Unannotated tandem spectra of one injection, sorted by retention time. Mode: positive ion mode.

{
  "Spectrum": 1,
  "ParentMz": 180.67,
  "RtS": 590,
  "peak_list": [[165.87, 17], [164.79, 10], [162.78, 100], [152.96, 12], [148.90, 9], [138.92, 7], [122.86, 11], [120.69, 7], [105.03, 18], [54.85, 15]]
}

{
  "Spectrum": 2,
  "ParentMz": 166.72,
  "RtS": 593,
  "peak_list": [[166.56, 10], [152.51, 97], [148.68, 41], [138.91, 6], [134.62, 100], [131.12, 4], [120.81, 11], [119.79, 24], [104.86, 26], [87.79, 7]]
}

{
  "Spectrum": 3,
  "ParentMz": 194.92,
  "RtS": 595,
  "peak_list": [[180.58, 55], [179.51, 100], [162.68, 56], [161.64, 56], [147.55, 20], [138.03, 16], [136.90, 12], [132.85, 38], [117.67, 11], [88.69, 41]]
}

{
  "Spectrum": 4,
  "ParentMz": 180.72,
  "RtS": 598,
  "peak_list": [[166.65, 33], [165.61, 18], [162.75, 100], [148.94, 26], [147.99, 27], [134.72, 20], [131.85, 17], [121.18, 17], [104.89, 40], [80.86, 14]]
}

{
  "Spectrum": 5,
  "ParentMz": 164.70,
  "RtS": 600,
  "peak_list": [[164.73, 22], [150.49, 57], [149.71, 100], [146.56, 62], [133.62, 32], [132.82, 77], [131.61, 35], [120.62, 14], [117.70, 53], [104.95, 58]]
}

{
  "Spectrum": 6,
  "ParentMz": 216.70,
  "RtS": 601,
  "peak_list": [[216.80, 13], [198.82, 100], [187.89, 9], [183.72, 10], [160.79, 18], [159.66, 47], [156.83, 10], [154.01, 12], [127.78, 20], [113.10, 9]]
}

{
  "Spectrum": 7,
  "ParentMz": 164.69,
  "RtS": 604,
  "peak_list": [[150.48, 59], [149.45, 100], [146.56, 21], [135.61, 20], [133.66, 31], [132.63, 68], [131.59, 55], [120.69, 16], [119.41, 10], [91.10, 24]]
}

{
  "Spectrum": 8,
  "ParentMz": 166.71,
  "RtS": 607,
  "peak_list": [[166.40, 2], [152.61, 100], [148.99, 36], [147.89, 12], [134.58, 54], [133.73, 14], [120.11, 7], [110.40, 4], [104.99, 7]]
}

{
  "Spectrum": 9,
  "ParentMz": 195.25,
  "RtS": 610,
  "peak_list": [[195.20, 20], [180.72, 80], [179.67, 40], [177.70, 6], [176.85, 14], [162.67, 100], [149.04, 4], [122.82, 4], [106.87, 6]]
}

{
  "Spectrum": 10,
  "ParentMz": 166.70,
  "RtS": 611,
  "peak_list": [[166.63, 5], [152.56, 100], [151.78, 18], [148.80, 15], [147.69, 3], [135.52, 8], [134.76, 81], [120.06, 8], [104.82, 18]]
}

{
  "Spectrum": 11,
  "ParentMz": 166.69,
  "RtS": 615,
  "peak_list": [[154.26, 10], [152.64, 100], [151.29, 20], [149.05, 24], [148.43, 32], [134.65, 88], [120.91, 12], [120.09, 10], [108.76, 16], [104.77, 23]]
}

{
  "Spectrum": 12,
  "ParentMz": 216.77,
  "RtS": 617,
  "peak_list": [[202.30, 4], [198.56, 100], [197.34, 23], [184.66, 17], [183.77, 13], [180.92, 69], [157.20, 13], [106.02, 18]]
}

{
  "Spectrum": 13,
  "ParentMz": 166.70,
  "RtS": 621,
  "peak_list": [[152.60, 100], [151.52, 20], [149.52, 19], [148.84, 36], [134.76, 75], [133.73, 13], [122.69, 8], [120.03, 36], [104.95, 11], [80.54, 9]]
}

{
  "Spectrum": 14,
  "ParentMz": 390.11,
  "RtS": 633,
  "peak_list": [[388.37, 3], [374.20, 100], [372.19, 43], [362.50, 15], [354.24, 27], [346.63, 16], [345.64, 13], [321.46, 26], [223.32, 17]]
}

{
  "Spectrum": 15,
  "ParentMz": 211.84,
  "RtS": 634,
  "peak_list": [[197.58, 35], [194.85, 8], [193.81, 13], [192.69, 15], [149.73, 4], [148.86, 100], [140.91, 24], [132.02, 17], [69.15, 5]]
}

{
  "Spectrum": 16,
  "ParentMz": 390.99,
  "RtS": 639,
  "peak_list": [[372.73, 3], [278.70, 64], [276.99, 1], [260.57, 15], [259.92, 9], [258.39, 4], [166.74, 34], [162.86, 2], [149.00, 100], [112.62, 4]]
}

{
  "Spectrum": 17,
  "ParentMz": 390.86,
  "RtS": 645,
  "peak_list": [[278.80, 76], [278.16, 2], [260.54, 17], [259.25, 2], [166.80, 49], [166.10, 10], [163.03, 2], [148.99, 100], [112.75, 4], [111.89, 3]]
}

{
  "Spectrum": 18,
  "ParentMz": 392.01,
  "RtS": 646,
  "peak_list": [[279.82, 9], [278.75, 61], [260.55, 11], [180.68, 2], [167.69, 3], [166.77, 53], [165.38, 2], [149.97, 5], [148.98, 100], [112.31, 3]]
}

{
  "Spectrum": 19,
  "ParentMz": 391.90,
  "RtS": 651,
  "peak_list": [[368.79, 3], [279.81, 3], [278.79, 58], [277.94, 7], [260.41, 15], [166.72, 44], [162.77, 2], [150.09, 5], [149.05, 100], [148.39, 4]]
}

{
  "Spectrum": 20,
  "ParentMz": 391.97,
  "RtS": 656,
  "peak_list": [[279.59, 7], [278.68, 54], [269.09, 3], [260.57, 10], [259.79, 2], [167.58, 5], [166.71, 53], [165.84, 2], [149.89, 7], [149.01, 100]]
}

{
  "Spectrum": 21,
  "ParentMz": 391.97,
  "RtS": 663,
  "peak_list": [[363.84, 2], [279.66, 7], [278.74, 57], [277.90, 2], [261.42, 6], [260.46, 10], [250.87, 2], [180.73, 2], [166.71, 60], [149.03, 100]]
}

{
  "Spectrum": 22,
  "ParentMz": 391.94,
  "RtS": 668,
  "peak_list": [[279.76, 7], [278.73, 58], [260.41, 15], [256.29, 2], [180.74, 1], [167.85, 2], [166.76, 52], [149.93, 4], [149.03, 100], [112.72, 2]]
}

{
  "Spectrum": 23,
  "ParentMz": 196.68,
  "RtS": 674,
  "peak_list": [[182.75, 9], [181.49, 37], [178.89, 3], [168.82, 1], [164.68, 24], [163.71, 100], [162.47, 8], [118.48, 4]]
}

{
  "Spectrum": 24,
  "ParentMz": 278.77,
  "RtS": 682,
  "peak_list": [[259.99, 19], [250.59, 41], [249.75, 30], [233.84, 18], [222.33, 15], [204.63, 100], [181.13, 31], [166.63, 35], [149.01, 49], [114.15, 32]]
}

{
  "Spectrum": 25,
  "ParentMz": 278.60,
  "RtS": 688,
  "peak_list": [[264.71, 15], [263.61, 26], [262.09, 15], [259.90, 34], [232.89, 10], [218.65, 9], [204.53, 100], [203.53, 17], [192.34, 25], [148.95, 25]]
}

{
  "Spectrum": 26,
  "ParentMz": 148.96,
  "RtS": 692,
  "peak_list": [[148.81, 4], [134.64, 42], [130.84, 4], [129.87, 3], [120.58, 7], [116.61, 100], [115.79, 6], [101.66, 4], [84.62, 18]]
}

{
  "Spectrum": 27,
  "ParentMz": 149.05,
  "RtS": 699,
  "peak_list": [[134.67, 83], [133.68, 7], [130.57, 10], [129.94, 8], [120.69, 7], [116.63, 100], [104.85, 11], [100.86, 5]]
}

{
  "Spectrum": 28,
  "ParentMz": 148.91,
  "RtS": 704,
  "peak_list": [[148.67, 4], [134.59, 49], [131.00, 7], [130.01, 8], [116.59, 100], [115.68, 4], [114.18, 5], [101.71, 3], [92.93, 11], [42.92, 5]]
}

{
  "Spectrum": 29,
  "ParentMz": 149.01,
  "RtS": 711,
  "peak_list": [[134.54, 27], [133.46, 8], [130.69, 6], [129.96, 26], [120.94, 5], [116.58, 100], [115.79, 12], [106.86, 2], [70.00, 10]]
}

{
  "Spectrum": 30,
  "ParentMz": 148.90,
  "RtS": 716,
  "peak_list": [[134.48, 60], [130.69, 15], [129.98, 6], [116.70, 100], [116.02, 7], [92.54, 3], [72.92, 12]]
}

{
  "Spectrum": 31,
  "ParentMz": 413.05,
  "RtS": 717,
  "peak_list": [[413.14, 51], [403.06, 11], [392.07, 4], [333.13, 7], [314.30, 6], [303.81, 6], [301.86, 14], [300.88, 100], [188.54, 7], [170.51, 10]]
}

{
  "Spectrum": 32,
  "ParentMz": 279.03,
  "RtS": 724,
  "peak_list": [[264.40, 49], [246.75, 8], [235.65, 10], [229.22, 16], [204.66, 56], [200.88, 10], [172.91, 9], [166.39, 7], [149.02, 100], [123.77, 11]]
}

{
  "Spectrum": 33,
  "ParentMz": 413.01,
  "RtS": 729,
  "peak_list": [[412.96, 36], [394.99, 15], [392.98, 3], [384.40, 3], [368.99, 4], [300.89, 100], [297.66, 3], [293.43, 3], [188.47, 6], [170.95, 12]]
}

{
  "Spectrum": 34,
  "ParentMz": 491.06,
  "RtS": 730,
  "peak_list": [[482.49, 7], [472.67, 10], [468.04, 7], [445.83, 9], [410.17, 7], [403.37, 7], [378.85, 100], [377.86, 21], [266.74, 54], [248.75, 9]]
}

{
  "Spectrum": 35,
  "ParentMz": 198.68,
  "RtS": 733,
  "peak_list": [[198.63, 38], [184.28, 17], [180.83, 14], [180.08, 11], [166.55, 100], [163.68, 12], [163.00, 15], [120.87, 17], [81.51, 7], [69.00, 10]]
}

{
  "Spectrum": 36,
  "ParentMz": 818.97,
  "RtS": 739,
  "peak_list": [[801.19, 31], [720.64, 4], [589.17, 9], [585.34, 100], [550.89, 66], [400.99, 18]]
}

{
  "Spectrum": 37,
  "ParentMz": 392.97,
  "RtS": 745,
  "peak_list": [[280.69, 7], [279.80, 66], [278.73, 31], [261.53, 19], [260.66, 8], [167.75, 23], [166.77, 47], [150.93, 7], [150.01, 49], [149.02, 100]]
}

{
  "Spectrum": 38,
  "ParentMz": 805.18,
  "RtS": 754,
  "peak_list": [[786.50, 8], [760.15, 2], [758.63, 12], [709.71, 20], [638.80, 4], [508.79, 6], [428.98, 2], [414.06, 65], [413.06, 100], [309.75, 4]]
}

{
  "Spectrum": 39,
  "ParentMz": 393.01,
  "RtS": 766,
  "peak_list": [[280.70, 6], [279.77, 35], [278.85, 30], [278.07, 4], [261.53, 10], [260.55, 11], [167.77, 29], [166.80, 48], [150.07, 41], [149.06, 100]]
}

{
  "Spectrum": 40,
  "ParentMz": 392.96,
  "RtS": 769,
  "peak_list": [[279.76, 79], [278.66, 30], [261.47, 14], [260.62, 12], [260.00, 3], [181.44, 3], [167.76, 26], [166.79, 54], [149.99, 50], [149.01, 100]]
}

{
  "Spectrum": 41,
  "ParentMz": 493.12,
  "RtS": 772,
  "peak_list": [[412.42, 37], [398.28, 64], [397.16, 19], [380.84, 57], [379.82, 20], [352.45, 18], [300.65, 27], [286.49, 26], [268.74, 100], [240.76, 17]]
}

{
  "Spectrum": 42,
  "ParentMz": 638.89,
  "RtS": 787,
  "peak_list": [[620.89, 45], [608.11, 9], [577.15, 25], [551.10, 61], [509.04, 100], [494.51, 88], [492.64, 13], [376.97, 16], [247.89, 11], [201.87, 18]]
}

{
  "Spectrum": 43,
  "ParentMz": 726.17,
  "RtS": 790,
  "peak_list": [[707.06, 29], [682.26, 17], [667.94, 32], [665.18, 30], [621.27, 100], [616.82, 90], [584.38, 31], [514.09, 46], [349.56, 62], [338.17, 23]]
}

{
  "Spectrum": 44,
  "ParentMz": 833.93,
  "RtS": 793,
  "peak_list": [[834.29, 77], [710.88, 67], [518.04, 63], [444.96, 100], [373.20, 92], [370.82, 93], [358.77, 84], [354.90, 100], [327.05, 62], [268.86, 89]]
}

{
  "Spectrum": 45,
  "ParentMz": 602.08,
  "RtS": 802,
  "peak_list": [[569.84, 71], [540.70, 66], [539.91, 61], [520.19, 100], [503.15, 62], [489.09, 55], [377.86, 62], [376.04, 58], [372.34, 53], [295.94, 93]]
}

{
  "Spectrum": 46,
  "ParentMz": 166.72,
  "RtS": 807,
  "peak_list": [[166.46, 12], [152.53, 100], [148.92, 94], [138.82, 12], [134.76, 90], [133.94, 16], [124.95, 16], [120.02, 45], [108.78, 20], [104.97, 12]]
}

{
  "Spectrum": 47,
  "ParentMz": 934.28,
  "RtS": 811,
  "peak_list": [[915.77, 45], [908.39, 23], [899.36, 76], [775.29, 100], [769.53, 44], [721.99, 25], [691.48, 40], [689.20, 39], [558.47, 35], [523.23, 32]]
}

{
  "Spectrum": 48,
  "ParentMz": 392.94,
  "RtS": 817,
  "peak_list": [[279.76, 62], [278.79, 31], [261.72, 9], [260.96, 6], [260.31, 6], [167.79, 28], [166.77, 53], [166.16, 7], [150.03, 31], [149.06, 100]]
}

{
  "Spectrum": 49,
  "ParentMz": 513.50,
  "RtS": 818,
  "peak_list": [[513.13, 55], [499.03, 36], [497.62, 36], [467.88, 36], [463.97, 100], [428.61, 33], [393.82, 52], [367.02, 24], [346.75, 29], [288.18, 26]]
}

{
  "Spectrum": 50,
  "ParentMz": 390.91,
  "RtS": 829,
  "peak_list": [[278.74, 67], [260.48, 21], [259.31, 2], [180.71, 2], [166.76, 54], [165.89, 2], [162.92, 1], [149.03, 100], [120.81, 1], [112.71, 4]]
}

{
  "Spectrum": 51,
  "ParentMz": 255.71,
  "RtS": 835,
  "peak_list": [[254.19, 13], [240.04, 7], [238.68, 100], [237.81, 82], [237.19, 13], [221.96, 13], [219.36, 38], [184.83, 7], [174.01, 24], [156.84, 6]]
}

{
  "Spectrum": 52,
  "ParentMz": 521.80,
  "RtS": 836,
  "peak_list": [[510.08, 55], [475.26, 56], [474.42, 54], [452.97, 43], [445.46, 53], [394.96, 100], [365.84, 46], [319.39, 45], [313.56, 44], [260.01, 46]]
}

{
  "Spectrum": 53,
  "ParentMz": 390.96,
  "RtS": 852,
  "peak_list": [[278.73, 79], [260.47, 15], [259.62, 5], [180.74, 2], [166.72, 51], [162.94, 3], [162.28, 1], [149.01, 100], [148.14, 2], [112.62, 3]]
}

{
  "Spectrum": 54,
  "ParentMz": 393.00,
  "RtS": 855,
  "peak_list": [[280.80, 6], [279.77, 81], [278.75, 27], [261.33, 6], [260.44, 12], [167.77, 36], [166.77, 54], [150.04, 58], [149.04, 100], [112.71, 6]]
}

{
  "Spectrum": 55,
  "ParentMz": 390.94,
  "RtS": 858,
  "peak_list": [[278.73, 77], [277.99, 2], [260.40, 16], [259.30, 2], [180.73, 3], [166.76, 54], [166.07, 2], [163.15, 2], [149.03, 100], [112.46, 4]]
}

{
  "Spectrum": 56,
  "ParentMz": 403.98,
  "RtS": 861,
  "peak_list": [[386.79, 100], [356.95, 4], [298.41, 8], [295.86, 10], [280.76, 12], [262.74, 7], [252.15, 7], [149.06, 3], [127.00, 4], [118.89, 4]]
}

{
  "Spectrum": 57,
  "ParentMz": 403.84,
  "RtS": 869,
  "peak_list": [[386.99, 100], [386.27, 76], [375.19, 26], [374.42, 61], [372.94, 16], [368.90, 24], [352.90, 20], [298.16, 51], [283.09, 27], [249.83, 43]]
}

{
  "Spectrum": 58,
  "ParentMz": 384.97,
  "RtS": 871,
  "peak_list": [[379.96, 42], [370.69, 40], [367.13, 36], [357.91, 100], [338.95, 45], [288.64, 36], [274.72, 34], [260.57, 46], [226.66, 88], [212.59, 47]]
}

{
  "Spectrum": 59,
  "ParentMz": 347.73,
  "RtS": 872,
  "peak_list": [[317.03, 21], [299.23, 63], [278.44, 35], [241.67, 100], [220.64, 28], [208.85, 12], [152.98, 33]]
}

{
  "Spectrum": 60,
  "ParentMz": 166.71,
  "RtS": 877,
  "peak_list": [[166.62, 17], [152.56, 100], [149.25, 9], [148.65, 20], [134.74, 86], [133.87, 6], [132.64, 4], [120.91, 2], [120.03, 26], [104.38, 2]]
}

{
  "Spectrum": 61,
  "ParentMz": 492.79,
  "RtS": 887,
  "peak_list": [[418.69, 36], [412.32, 56], [398.21, 56], [397.22, 24], [380.71, 68], [360.93, 36], [300.28, 71], [286.42, 50], [268.71, 100], [267.17, 23]]
}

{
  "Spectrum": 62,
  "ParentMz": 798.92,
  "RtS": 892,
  "peak_list": [[788.51, 96], [780.28, 80], [734.78, 30], [722.21, 23], [662.86, 66], [649.12, 65], [531.85, 22], [413.07, 26], [369.04, 29], [307.89, 100]]
}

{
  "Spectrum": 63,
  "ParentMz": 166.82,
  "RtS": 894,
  "peak_list": [[166.56, 43], [152.59, 60], [151.72, 7], [148.97, 20], [147.53, 2], [134.69, 100], [122.79, 6], [120.10, 11], [118.87, 3], [104.83, 3]]
}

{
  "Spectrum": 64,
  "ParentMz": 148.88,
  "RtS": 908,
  "peak_list": [[148.93, 1], [144.71, 1], [134.55, 25], [133.59, 2], [130.80, 2], [129.77, 8], [116.68, 100], [115.67, 7], [101.84, 3], [80.68, 5]]
}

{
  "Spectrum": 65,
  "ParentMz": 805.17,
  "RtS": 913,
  "peak_list": [[759.16, 5], [755.46, 6], [738.99, 15], [729.44, 5], [692.90, 8], [680.36, 5], [596.33, 10], [439.71, 14], [414.08, 100], [413.00, 79]]
}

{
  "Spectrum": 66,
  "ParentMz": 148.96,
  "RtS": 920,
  "peak_list": [[148.75, 11], [134.61, 31], [133.69, 6], [129.65, 10], [116.69, 100], [116.00, 7], [102.58, 5], [101.77, 18]]
}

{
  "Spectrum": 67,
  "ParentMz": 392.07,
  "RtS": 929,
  "peak_list": [[279.79, 1], [278.76, 72], [260.50, 13], [259.68, 5], [180.74, 3], [166.73, 55], [162.90, 3], [149.89, 6], [148.97, 100], [112.66, 3]]
}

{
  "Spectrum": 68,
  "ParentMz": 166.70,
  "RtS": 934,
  "peak_list": [[166.49, 34], [152.58, 75], [151.88, 7], [150.35, 2], [148.94, 67], [134.69, 100], [133.71, 4], [120.93, 3], [119.93, 17], [104.93, 3]]
}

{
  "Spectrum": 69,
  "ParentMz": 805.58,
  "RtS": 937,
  "peak_list": [[786.44, 14], [729.39, 12], [677.11, 62], [675.22, 10], [627.26, 14], [607.31, 10], [536.11, 27], [415.31, 57], [414.15, 100], [413.15, 69]]
}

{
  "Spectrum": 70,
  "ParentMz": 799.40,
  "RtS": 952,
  "peak_list": [[799.43, 72], [783.93, 63], [745.04, 33], [726.83, 57], [681.78, 95], [675.92, 100], [652.36, 49], [641.36, 50], [574.49, 52], [394.99, 78]]
}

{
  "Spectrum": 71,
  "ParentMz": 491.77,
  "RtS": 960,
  "peak_list": [[472.66, 57], [460.58, 31], [445.97, 42], [378.78, 46], [365.89, 52], [352.46, 28], [350.86, 25], [266.74, 100], [265.09, 26], [249.76, 27]]
}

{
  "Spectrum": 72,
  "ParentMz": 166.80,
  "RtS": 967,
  "peak_list": [[166.63, 23], [152.44, 75], [149.51, 9], [148.84, 43], [134.69, 100], [133.54, 2], [119.96, 18], [104.76, 6], [88.71, 3]]
}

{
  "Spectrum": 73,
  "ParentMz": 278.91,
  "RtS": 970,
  "peak_list": [[264.61, 5], [245.92, 3], [232.85, 4], [229.24, 6], [204.68, 9], [203.97, 15], [180.84, 3], [166.74, 100], [166.03, 6], [148.82, 45]]
}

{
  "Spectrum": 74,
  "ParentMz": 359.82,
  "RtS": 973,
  "peak_list": [[342.76, 100], [340.69, 23], [324.88, 16], [323.06, 19], [306.89, 15], [305.74, 6], [290.46, 15], [269.46, 59], [162.88, 38], [160.97, 12]]
}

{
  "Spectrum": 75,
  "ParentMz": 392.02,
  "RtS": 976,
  "peak_list": [[279.77, 3], [278.76, 64], [260.40, 10], [180.78, 3], [167.72, 3], [166.76, 43], [163.03, 2], [149.93, 3], [149.03, 100], [112.73, 3]]
}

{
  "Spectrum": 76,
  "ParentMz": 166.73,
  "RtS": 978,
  "peak_list": [[166.54, 24], [152.61, 85], [150.77, 2], [148.98, 62], [134.58, 100], [130.35, 2], [122.72, 2], [120.04, 12], [118.55, 4], [104.60, 3]]
}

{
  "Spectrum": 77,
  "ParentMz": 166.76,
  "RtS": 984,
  "peak_list": [[166.70, 44], [152.60, 88], [151.54, 16], [148.94, 40], [138.69, 9], [134.68, 100], [133.50, 10], [119.90, 21], [107.69, 9], [75.14, 4]]
}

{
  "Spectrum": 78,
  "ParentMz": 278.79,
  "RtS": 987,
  "peak_list": [[275.77, 3], [264.59, 8], [246.84, 5], [222.71, 3], [204.63, 59], [194.04, 10], [166.76, 72], [148.91, 100], [144.94, 7], [111.15, 3]]
}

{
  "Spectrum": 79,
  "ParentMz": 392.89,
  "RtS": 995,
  "peak_list": [[279.75, 71], [278.70, 28], [261.53, 12], [260.30, 15], [180.85, 4], [167.86, 26], [166.82, 48], [163.01, 3], [150.04, 57], [148.99, 100]]
}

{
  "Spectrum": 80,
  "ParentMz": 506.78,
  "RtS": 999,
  "peak_list": [[488.83, 31], [483.41, 55], [478.33, 24], [476.10, 30], [395.92, 6], [394.83, 100], [368.49, 7], [346.45, 16], [336.77, 22], [250.81, 12]]
}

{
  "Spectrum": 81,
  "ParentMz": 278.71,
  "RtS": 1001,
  "peak_list": [[278.53, 7], [264.28, 2], [249.64, 5], [244.21, 2], [204.56, 100], [203.63, 2], [180.79, 3], [166.72, 24], [163.19, 3], [148.87, 44]]
}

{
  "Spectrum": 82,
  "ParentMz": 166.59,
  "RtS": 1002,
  "peak_list": [[166.72, 7], [162.64, 4], [154.62, 9], [152.58, 65], [151.87, 5], [149.13, 37], [134.71, 100], [133.46, 6], [119.94, 20], [97.67, 3]]
}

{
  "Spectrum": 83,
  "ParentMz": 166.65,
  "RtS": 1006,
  "peak_list": [[166.94, 5], [166.34, 28], [152.58, 75], [151.97, 23], [149.09, 54], [147.48, 8], [134.64, 100], [131.89, 9], [119.88, 28], [88.81, 5]]
}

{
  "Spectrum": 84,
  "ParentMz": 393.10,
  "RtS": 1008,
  "peak_list": [[279.76, 89], [278.72, 37], [261.62, 10], [261.02, 9], [260.40, 6], [167.76, 37], [166.77, 61], [151.01, 7], [149.99, 75], [148.99, 100]]
}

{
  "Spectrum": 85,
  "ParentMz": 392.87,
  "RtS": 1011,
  "peak_list": [[330.77, 3], [279.74, 52], [278.74, 28], [261.57, 10], [260.72, 11], [167.85, 22], [166.80, 58], [150.01, 53], [149.04, 100], [112.70, 4]]
}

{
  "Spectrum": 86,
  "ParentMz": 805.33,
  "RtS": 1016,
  "peak_list": [[790.93, 13], [775.28, 18], [737.29, 15], [707.48, 11], [700.27, 20], [639.57, 8], [528.69, 10], [506.35, 15], [414.14, 100], [412.93, 81]]
}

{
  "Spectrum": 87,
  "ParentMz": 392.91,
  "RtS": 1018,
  "peak_list": [[280.67, 5], [279.77, 56], [278.77, 25], [278.14, 5], [261.45, 11], [259.91, 5], [167.76, 29], [166.84, 34], [150.04, 42], [149.00, 100]]
}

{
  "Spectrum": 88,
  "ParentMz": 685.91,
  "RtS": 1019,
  "peak_list": [[685.63, 61], [622.28, 14], [573.13, 22], [440.56, 12], [428.81, 100], [405.90, 21], [399.50, 32], [369.05, 25], [359.57, 44], [358.44, 78]]
}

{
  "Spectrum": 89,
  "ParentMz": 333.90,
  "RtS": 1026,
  "peak_list": [[318.44, 20], [316.71, 100], [316.09, 25], [315.05, 46], [298.84, 99], [298.00, 10], [288.95, 35], [218.48, 21], [157.73, 35], [134.19, 10]]
}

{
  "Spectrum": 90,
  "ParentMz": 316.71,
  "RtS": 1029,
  "peak_list": [[308.59, 33], [298.85, 27], [292.70, 19], [288.41, 24], [273.05, 28], [254.76, 42], [240.39, 34], [222.53, 70], [210.70, 25], [178.69, 100]]
}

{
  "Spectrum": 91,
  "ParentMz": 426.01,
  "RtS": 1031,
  "peak_list": [[410.93, 6], [409.03, 100], [387.83, 12], [379.85, 45], [334.01, 15], [310.77, 34], [303.00, 47]]
}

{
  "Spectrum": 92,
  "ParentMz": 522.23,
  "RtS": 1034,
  "peak_list": [[516.56, 26], [500.08, 15], [491.01, 23], [409.62, 100], [395.52, 51], [385.04, 15], [351.24, 36], [349.56, 21], [333.09, 29], [331.59, 16]]
}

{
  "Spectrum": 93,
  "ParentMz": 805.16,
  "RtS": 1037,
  "peak_list": [[758.77, 4], [744.27, 5], [740.82, 4], [731.37, 5], [714.56, 6], [701.66, 32], [492.59, 13], [430.45, 9], [414.06, 80], [413.15, 100]]
}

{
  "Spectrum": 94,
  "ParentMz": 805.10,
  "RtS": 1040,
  "peak_list": [[786.15, 4], [780.66, 5], [769.09, 11], [741.01, 6], [691.51, 4], [679.10, 6], [650.96, 4], [414.14, 79], [413.03, 100], [410.75, 4]]
}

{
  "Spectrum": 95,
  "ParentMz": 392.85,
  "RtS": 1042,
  "peak_list": [[279.75, 51], [278.87, 36], [261.48, 11], [260.04, 4], [167.82, 29], [166.76, 70], [162.95, 4], [150.03, 52], [149.03, 100], [113.85, 5]]
}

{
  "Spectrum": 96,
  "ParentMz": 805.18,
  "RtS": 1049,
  "peak_list": [[785.88, 4], [772.64, 2], [735.64, 6], [680.50, 7], [655.97, 10], [606.91, 13], [519.48, 20], [430.78, 3], [414.11, 77], [413.19, 100]]
}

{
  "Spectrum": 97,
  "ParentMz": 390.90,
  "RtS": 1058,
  "peak_list": [[329.14, 1], [278.73, 64], [277.86, 2], [260.54, 16], [259.94, 3], [180.78, 2], [166.75, 59], [163.02, 4], [149.02, 100], [112.71, 3]]
}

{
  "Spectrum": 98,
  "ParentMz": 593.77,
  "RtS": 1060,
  "peak_list": [[578.71, 13], [577.11, 100], [576.41, 5], [574.74, 10], [566.93, 9], [565.54, 9], [537.77, 17], [453.49, 4], [423.52, 3], [284.95, 14]]
}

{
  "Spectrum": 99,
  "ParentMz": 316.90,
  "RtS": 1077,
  "peak_list": [[309.32, 33], [308.21, 79], [297.50, 35], [296.18, 45], [240.51, 84], [236.61, 38], [222.47, 100], [204.48, 80], [196.61, 30], [120.94, 35]]
}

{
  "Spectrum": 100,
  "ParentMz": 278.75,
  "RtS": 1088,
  "peak_list": [[264.50, 18], [259.97, 20], [245.27, 12], [235.97, 15], [233.38, 10], [204.57, 43], [184.51, 22], [166.59, 100], [148.91, 78], [131.91, 12]]
}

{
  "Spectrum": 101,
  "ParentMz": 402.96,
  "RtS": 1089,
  "peak_list": [[392.97, 2], [380.75, 2], [374.61, 7], [360.76, 9], [328.67, 100], [272.75, 19], [268.80, 13], [212.54, 9], [211.64, 5], [156.78, 5]]
}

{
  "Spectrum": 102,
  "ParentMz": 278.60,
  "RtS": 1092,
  "peak_list": [[278.34, 19], [264.59, 16], [263.71, 38], [204.70, 100], [199.00, 7], [179.77, 8], [166.93, 5], [165.95, 18], [149.09, 27], [130.43, 21]]
}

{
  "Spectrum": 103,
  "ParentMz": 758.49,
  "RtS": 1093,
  "peak_list": [[732.93, 53], [690.16, 50], [680.60, 100], [655.40, 33], [517.96, 18], [503.07, 24], [353.51, 29], [344.75, 61], [298.40, 80], [284.83, 28]]
}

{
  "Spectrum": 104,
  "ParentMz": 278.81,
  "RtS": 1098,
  "peak_list": [[279.01, 6], [264.37, 9], [252.95, 31], [250.74, 11], [232.82, 9], [204.56, 100], [200.60, 12], [192.89, 7], [166.68, 54], [148.95, 57]]
}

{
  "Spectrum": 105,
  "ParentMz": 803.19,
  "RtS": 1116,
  "peak_list": [[785.38, 8], [757.10, 15], [737.99, 4], [613.76, 21], [558.77, 8], [501.66, 2], [460.27, 13], [419.15, 8], [413.12, 100], [301.20, 3]]
}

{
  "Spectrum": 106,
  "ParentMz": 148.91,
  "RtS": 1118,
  "peak_list": [[148.77, 6], [136.87, 3], [134.58, 41], [129.82, 6], [120.78, 13], [116.67, 100], [115.53, 4], [113.60, 1], [107.93, 3], [75.76, 4]]
}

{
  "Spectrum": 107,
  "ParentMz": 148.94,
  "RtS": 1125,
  "peak_list": [[148.60, 12], [134.52, 19], [133.51, 3], [130.96, 2], [129.87, 3], [116.63, 100], [85.51, 2], [72.83, 2]]
}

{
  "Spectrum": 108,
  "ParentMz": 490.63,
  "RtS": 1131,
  "peak_list": [[436.81, 48], [410.52, 69], [409.31, 51], [395.81, 54], [378.87, 59], [377.91, 19], [363.89, 48], [284.10, 18], [280.74, 70], [266.62, 100]]
}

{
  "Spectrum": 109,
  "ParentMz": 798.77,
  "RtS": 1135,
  "peak_list": [[766.47, 31], [760.87, 12], [752.66, 4], [737.97, 85], [735.64, 9], [711.43, 29], [651.06, 95], [641.46, 19], [537.09, 30], [495.77, 100]]
}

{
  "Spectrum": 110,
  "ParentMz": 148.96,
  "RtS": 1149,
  "peak_list": [[134.68, 23], [133.95, 19], [130.66, 7], [129.70, 5], [116.72, 100], [116.12, 4], [106.89, 4], [101.27, 1]]
}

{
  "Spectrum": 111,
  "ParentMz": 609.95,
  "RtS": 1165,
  "peak_list": [[521.24, 15], [487.86, 13], [475.04, 14], [416.57, 13], [386.34, 30], [354.78, 48], [350.62, 20], [284.35, 100], [280.96, 15], [238.32, 16]]
}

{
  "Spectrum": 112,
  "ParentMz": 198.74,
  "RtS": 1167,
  "peak_list": [[184.37, 18], [180.95, 32], [169.82, 17], [166.65, 100], [154.50, 20], [148.76, 6], [138.75, 9], [137.94, 11], [126.83, 12], [110.94, 12]]
}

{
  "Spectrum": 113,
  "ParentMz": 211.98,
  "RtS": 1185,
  "peak_list": [[194.98, 47], [192.82, 50], [183.91, 13], [177.10, 11], [150.02, 22], [148.89, 100], [140.83, 15], [123.76, 31], [123.09, 24], [78.81, 19]]
}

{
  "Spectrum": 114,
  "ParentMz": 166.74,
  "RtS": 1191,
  "peak_list": [[166.57, 30], [152.52, 100], [150.09, 4], [148.94, 83], [134.64, 90], [121.10, 8], [119.99, 19], [110.91, 5], [94.64, 9], [82.96, 4]]
}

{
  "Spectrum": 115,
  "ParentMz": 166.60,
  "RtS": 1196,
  "peak_list": [[166.62, 20], [163.15, 5], [152.48, 100], [150.77, 9], [149.50, 11], [148.86, 72], [134.59, 60], [133.75, 13], [121.09, 8], [119.80, 8]]
}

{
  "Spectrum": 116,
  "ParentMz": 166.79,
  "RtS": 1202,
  "peak_list": [[166.57, 34], [163.01, 8], [152.57, 100], [149.47, 3], [148.81, 79], [134.66, 78], [133.92, 4], [132.41, 4], [121.02, 5], [120.04, 42]]
}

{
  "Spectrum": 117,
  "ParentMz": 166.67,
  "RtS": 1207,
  "peak_list": [[166.68, 70], [152.62, 59], [152.02, 4], [150.10, 8], [148.89, 89], [134.71, 100], [133.74, 24], [119.90, 45], [94.24, 11], [80.50, 9]]
}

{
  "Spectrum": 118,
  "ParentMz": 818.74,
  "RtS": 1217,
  "peak_list": [[761.08, 46], [755.31, 75], [714.88, 64], [706.99, 12], [675.43, 15], [596.44, 35], [547.31, 21], [284.79, 100]]
}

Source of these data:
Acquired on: LCQ Advantage
Treatment: untreated
Run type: medium control
Data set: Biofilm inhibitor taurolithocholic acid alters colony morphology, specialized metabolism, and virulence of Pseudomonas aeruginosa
